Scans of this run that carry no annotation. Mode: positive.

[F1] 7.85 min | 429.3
{"msms": [[81.7, 219], [131.0, 223], [133.1, 202], [135.0, 169], [157.5, 231], [176.2, 235], [179.2, 231], [223.1, 231], [256.4, 190], [287.1, 210], [290.1, 219], [329.2, 186], [343.2, 999], [343.2, 182], [344.2, 190], [371.2, 169], [409.8, 194], [429.3, 326]]}

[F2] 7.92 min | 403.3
{"msms": [[121.1, 285], [123.0, 261], [148.0, 290], [153.1, 401], [212.9, 331], [213.2, 308], [219.9, 349], [232.9, 261], [269.6, 401], [291.0, 273], [319.2, 999], [320.2, 285], [344.2, 372], [345.2, 378], [348.9, 273], [363.3, 418], [389.1, 273], [400.3, 273]]}

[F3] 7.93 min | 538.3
{"msms": [[233.1, 599], [254.1, 433], [275.2, 483], [285.4, 483], [296.6, 475], [314.1, 458], [321.1, 516], [326.7, 433], [335.2, 716], [340.0, 491], [371.2, 999], [388.2, 466], [422.9, 583], [424.5, 575], [445.3, 633], [450.8, 674], [480.5, 724], [489.5, 458]]}

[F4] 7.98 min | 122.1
{"msms": [[47.2, 384], [70.3, 413], [92.1, 336], [105.2, 202], [106.1, 999]]}

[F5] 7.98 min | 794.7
{"msms": [[49.7, 96], [66.1, 94], [77.4, 106], [125.0, 112], [184.1, 999], [185.1, 92], [369.2, 96], [375.2, 136], [379.7, 94], [393.2, 98], [403.3, 346], [419.3, 152], [468.8, 102], [490.3, 102], [626.3, 92], [678.1, 92], [744.7, 102], [794.6, 122]]}

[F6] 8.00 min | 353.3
{"msms": [[91.1, 342], [114.8, 464], [123.1, 328], [129.5, 342], [133.1, 335], [139.0, 385], [149.1, 364], [185.1, 400], [190.6, 321], [194.9, 471], [195.0, 342], [195.9, 350], [200.5, 392], [205.1, 385], [217.1, 485], [275.1, 371], [321.2, 378], [353.2, 999]]}

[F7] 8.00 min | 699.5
{"msms": [[82.9, 102], [185.9, 112], [247.1, 114], [265.0, 104], [285.1, 100], [301.2, 126], [360.9, 96], [363.3, 110], [369.2, 999], [370.2, 349], [370.3, 116], [387.2, 151], [404.3, 106], [426.3, 96], [487.8, 100], [587.2, 94], [606.2, 102], [620.4, 108]]}

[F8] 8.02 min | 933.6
{"msms": [[377.3, 92], [403.3, 98], [404.3, 94], [404.4, 80], [432.9, 104], [491.8, 82], [512.3, 100], [520.1, 88], [553.3, 999], [554.3, 469], [555.3, 208], [556.3, 139], [637.1, 82], [817.3, 96], [822.8, 104], [830.2, 88], [853.0, 88], [902.7, 86]]}

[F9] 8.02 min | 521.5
{"msms": [[256.2, 401], [284.0, 482], [287.1, 428], [330.7, 401], [336.6, 518], [364.3, 428], [369.5, 553], [386.5, 482], [390.3, 401], [395.5, 401], [432.2, 464], [434.9, 419], [441.8, 473], [447.2, 999], [483.2, 401], [492.0, 410], [498.5, 464], [519.4, 410]]}

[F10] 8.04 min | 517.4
{"msms": [[117.1, 180], [135.0, 187], [137.0, 149], [322.4, 177], [335.1, 160], [343.2, 153], [344.9, 160], [385.3, 153], [387.5, 153], [387.8, 156], [422.8, 191], [430.4, 180], [433.8, 177], [434.1, 156], [465.4, 173], [499.4, 208], [515.3, 163], [517.4, 999]]}

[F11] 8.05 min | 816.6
{"msms": [[113.1, 318], [123.9, 372], [184.1, 999], [371.3, 294], [472.8, 380], [496.9, 410], [612.6, 434], [653.9, 418], [657.2, 302], [687.7, 325], [696.6, 325], [718.7, 310], [721.0, 356], [757.5, 697], [758.5, 333], [782.5, 310], [816.6, 612], [816.6, 418]]}

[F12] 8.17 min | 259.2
{"msms": [[104.0, 363], [119.1, 349], [134.9, 293], [139.8, 286], [147.0, 377], [148.8, 384], [152.1, 280], [158.9, 335], [174.2, 335], [194.9, 314], [196.9, 265], [197.1, 300], [198.9, 999], [200.9, 349], [204.8, 342], [207.1, 307], [219.9, 328], [234.9, 307]]}

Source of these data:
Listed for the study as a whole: Acropora yongei, Pocillopora damicornis, Bryopsis, Halimeda
MS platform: maXis
Study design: Laboratory experiment in which the coral Acropora yongei was placed in direct and indirect interaction with two algae species, another coral species, and cold temperature. The design tests how these interactions alter coral and algal metabolite profiles.
Method: maXis instrument
Project: coral-algae laboratory interaction experiments
MassIVE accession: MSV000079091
